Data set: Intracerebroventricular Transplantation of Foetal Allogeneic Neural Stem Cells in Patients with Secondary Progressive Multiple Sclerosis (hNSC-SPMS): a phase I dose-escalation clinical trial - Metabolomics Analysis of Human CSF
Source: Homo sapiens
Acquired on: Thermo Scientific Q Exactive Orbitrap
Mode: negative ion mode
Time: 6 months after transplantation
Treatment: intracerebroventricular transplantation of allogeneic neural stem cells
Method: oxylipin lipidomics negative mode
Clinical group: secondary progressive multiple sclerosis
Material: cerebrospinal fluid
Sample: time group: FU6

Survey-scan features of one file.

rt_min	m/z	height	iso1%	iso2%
3.29	320.0327	2.4e5	-	-
3.29	287.0446	1.8e5	-	-
3.29	357.0153	1.4e5	-	-
3.29	686.0125	1.4e5	57	28
3.29	272.9925	1.2e5	-	-
3.29	434.9911	1.2e5	37	-
3.29	301.0054	1.1e5	-	-
3.29	419.9603	1.1e5	-	-
3.29	454.9815	9.7e4	-	-
3.29	227.9859	9.6e4	-	-
3.29	418.9622	9.2e4	-	-
3.29	208.9752	9.1e4	-	-
3.29	527.0206	8.4e4	-	-
3.29	154.9463	8.2e4	-	-
3.29	321.0301	7.9e4	-	-
3.29	228.9833	7.9e4	-	-
3.29	245.9965	6.8e4	-	-
3.29	372.9729	5.4e4	-	-
3.29	507.0309	5.2e4	-	-
3.29	364.9313	5.1e4	-	-
3.29	246.9941	4.9e4	-	-
3.29	431.0309	4.9e4	-	-
3.29	385.0116	4.8e4	-	-
3.29	436.9701	4.6e4	-	-
3.29	355.0287	3.7e4	-	-
3.29	559.9963	3.6e4	-	-
3.29	383.0327	3.6e4	-	-
3.29	215.0044	3.5e4	-	-
3.29	393.0531	3.3e4	-	-
3.29	463.9568	3.0e4	-	-
3.29	487.9480	2.9e4	-	-
3.29	421.9579	2.8e4	-	-
3.29	431.1234	2.7e4	-	-
3.29	367.0351	2.6e4	-	-
3.29	486.9500	2.6e4	-	-
3.29	345.0315	2.5e4	-	-
3.29	377.0039	2.5e4	-	-
3.29	415.0141	2.3e4	-	-
3.29	190.9493	2.2e4	-	-
3.29	493.0695	2.1e4	-	-
3.29	343.0522	2.1e4	-	-
3.29	659.1565	2.0e4	-	-
3.29	671.0998	2.0e4	-	-
3.29	375.0246	1.5e5	27	19
3.29	240.0638	7.4e4	-	-
3.29	421.0845	7.2e4	-	-
3.29	400.9893	6.3e4	-	-
3.29	397.0034	5.6e4	-	-
3.29	420.9584	5.5e4	-	-
3.29	358.0140	5.1e4	-	-
3.29	561.9755	4.5e4	-	-
3.29	282.9950	3.8e4	-	-
3.29	156.9801	3.7e4	-	-
3.29	453.0126	3.6e4	-	-
3.29	416.9621	3.4e4	-	-
3.29	405.0528	3.3e4	-	-
3.29	409.9317	3.1e4	-	-
3.29	410.9300	2.3e4	-	-
3.29	288.0440	2.3e4	-	-
3.29	732.1776	2.2e4	-	-
3.30	210.9549	2.7e4	-	-
3.30	359.0842	2.4e4	-	-
3.30	270.2156	2.2e4	-	-
3.30	227.1650	1.1e5	-	-
3.31	261.0986	3.1e4	-	-
3.32	177.0913	3.1e4	-	-
3.34	285.2072	2.5e4	-	-
3.34	127.0389	2.3e4	-	-
3.36	243.1601	7.4e4	-	-
3.36	209.0666	4.3e4	-	-
3.37	329.2336	1.5e5	24	-
3.38	157.0973	4.6e4	-	-
3.38	447.0825	3.3e4	-	-
3.38	199.1334	9.8e4	-	-
3.39	342.9821	1.4e5	-	-
3.39	307.0347	3.3e5	-	-
3.39	338.9843	3.2e5	-	-
3.39	355.0284	2.6e5	-	-
3.39	374.0451	1.5e5	-	-
3.40	463.2340	2.0e5	-	-
3.40	239.6700	1.9e5	-	-
3.40	277.0335	1.8e5	-	-
3.40	225.7566	1.5e5	-	-
3.40	206.9959	3.1e5	-	-
3.40	357.0137	1.9e5	-	-
3.40	371.0659	1.6e5	-	-
3.40	158.9776	1.4e5	-	-
3.40	375.0423	9.5e4	-	-
3.41	242.0382	3.1e5	-	-
3.41	192.9803	2.0e5	-	-
3.41	221.0482	2.0e5	-	-
3.41	657.1581	1.3e5	-	-
3.41	381.9662	1.3e5	-	-
3.41	146.9223	1.3e5	-	-
3.41	382.9489	1.1e5	-	-
3.41	485.9975	9.3e4	-	-
3.41	375.0242	1.6e5	-	-
3.41	510.1192	1.5e5	-	-
3.41	203.0596	1.4e5	-	-
3.41	159.0650	1.2e5	-	-
